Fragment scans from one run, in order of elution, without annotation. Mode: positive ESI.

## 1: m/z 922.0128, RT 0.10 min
#1 922.012|100
#2 728.988|4
#3 707.016|4
#4 562.144|5
#5 520.915|6
#6 400.755|4
#7 174.041|11
#8 156.084|6

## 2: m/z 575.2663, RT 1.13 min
#1 575.267|38
#2 557.264|10
#3 540.244|3
#4 539.246|10
#5 521.236|6
#6 437.213|3
#7 396.187|21
#8 378.176|11
#9 235.138|7
#10 234.134|57
#11 232.118|24
#12 217.127|8
#13 216.124|100
#14 214.109|8
#15 198.113|11

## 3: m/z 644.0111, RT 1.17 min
#1 644.010|100
#2 602.004|4
#3 416.806|4
#4 369.103|4
#5 368.866|4
#6 305.892|6
#7 304.896|12
#8 300.894|8
#9 288.918|5
#10 260.903|8
#11 258.900|15
#12 248.881|4
#13 242.923|10
#14 238.903|5
#15 236.900|12
#16 223.023|6
#17 207.049|21
#18 191.075|5
#19 190.906|4
#20 174.935|5
#21 122.924|10
#22 106.952|8

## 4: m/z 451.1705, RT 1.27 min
#1 451.170|100
#2 449.212|3
#3 415.176|5
#4 415.143|6
#5 379.172|3
#6 333.125|3
#7 332.152|4
#8 331.131|33
#9 313.115|4
#10 295.109|3
#11 290.112|2
#12 289.121|21
#13 287.120|2
#14 244.920|3
#15 241.111|3
#16 226.950|3
#17 211.102|13
#18 207.054|4
#19 181.085|3
#20 180.891|13
#21 169.093|6
#22 143.032|5

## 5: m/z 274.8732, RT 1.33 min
#1 273.144|5
#2 256.138|6
#3 239.129|5
#4 238.120|11
#5 237.117|7
#6 233.129|5
#7 202.099|7
#8 190.098|23
#9 189.089|6
#10 154.106|6
#11 153.100|6
#12 143.037|7
#13 137.072|7
#14 122.925|100
#15 95.058|8

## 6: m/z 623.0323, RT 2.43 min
#1 623.030|100
#2 558.017|31
#3 541.008|12
#4 540.006|85
#5 478.986|5
#6 477.988|31
#7 475.994|23
#8 457.985|6
#9 455.987|19
#10 415.973|15
#11 413.975|16
#12 393.971|21
#13 373.967|5
#14 351.960|10
#15 343.172|5
#16 331.953|11
#17 291.936|6
#18 289.942|7
#19 287.945|5
#20 269.938|5
#21 262.129|6
#22 125.991|5

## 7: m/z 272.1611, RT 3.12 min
#1 270.155|10
#2 222.947|4
#3 212.113|31
#4 211.109|100
#5 197.129|6
#6 195.086|4
#7 186.128|4
#8 183.114|17
#9 181.136|4
#10 175.119|9
#11 174.103|4
#12 171.076|4
#13 170.065|6
#14 169.130|11
#15 165.100|10
#16 142.068|7
#17 141.064|7
#18 140.070|4
#19 120.082|5
#20 111.057|4
#21 109.080|3
#22 98.061|7

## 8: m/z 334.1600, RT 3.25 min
#1 292.975|7
#2 211.111|8
#3 210.114|10
#4 188.091|8
#5 186.140|7
#6 185.087|10
#7 184.098|7
#8 184.078|9
#9 182.047|8
#10 161.118|9
#11 160.117|9
#12 159.114|100
#13 159.077|9
#14 148.062|16
#15 142.089|16
#16 141.100|10
#17 140.101|10
#18 129.102|9
#19 126.054|14
#20 114.092|14
#21 113.073|7
#22 105.035|9

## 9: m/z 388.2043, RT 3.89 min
#1 388.205|11
#2 352.179|13
#3 334.175|22
#4 316.167|11
#5 306.135|8
#6 305.171|14
#7 304.163|74
#8 286.149|9
#9 209.126|35
#10 209.102|12
#11 208.122|8
#12 208.062|8
#13 207.115|59
#14 182.082|9
#15 180.119|27
#16 179.148|10
#17 179.118|100
#18 158.094|8
#19 129.104|10
#20 129.068|8
#21 125.079|7
#22 110.062|12

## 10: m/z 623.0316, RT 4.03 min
#1 623.032|100
#2 558.018|31
#3 541.009|10
#4 540.005|94
#5 478.991|4
#6 477.989|36
#7 475.993|20
#8 457.983|7
#9 455.988|19
#10 415.972|15
#11 413.977|15
#12 395.967|4
#13 393.970|22
#14 373.962|4
#15 353.954|5
#16 351.958|8
#17 331.953|11
#18 291.937|4
#19 290.928|4
#20 289.946|7
#21 269.936|5
#22 125.992|4

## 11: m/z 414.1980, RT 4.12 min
#1 414.199|34
#2 345.153|7
#3 343.172|9
#4 314.831|6
#5 286.144|63
#6 251.103|10
#7 244.124|7
#8 236.080|6
#9 228.127|11
#10 227.116|9
#11 226.119|6
#12 211.108|16
#13 209.092|10
#14 207.094|7
#15 190.089|12
#16 189.087|100
#17 181.098|9
#18 155.083|29
#19 142.052|7
#20 129.069|10
#21 115.053|6
#22 110.069|12

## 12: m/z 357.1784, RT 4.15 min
#1 357.183|44
#2 351.166|6
#3 311.116|7
#4 306.155|13
#5 286.152|38
#6 280.126|6
#7 273.138|9
#8 265.116|8
#9 244.123|12
#10 240.134|6
#11 223.114|6
#12 220.092|6
#13 209.091|20
#14 203.108|6
#15 188.111|12
#16 187.108|100
#17 171.077|11
#18 164.081|11
#19 155.082|12
#20 143.083|20
#21 127.036|7
#22 112.090|10

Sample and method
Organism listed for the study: Colostethus panamansis
Mass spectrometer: maXis
Medium: R2A broth
Extract: ethyl acetate
Setting: dorsal skin
Project: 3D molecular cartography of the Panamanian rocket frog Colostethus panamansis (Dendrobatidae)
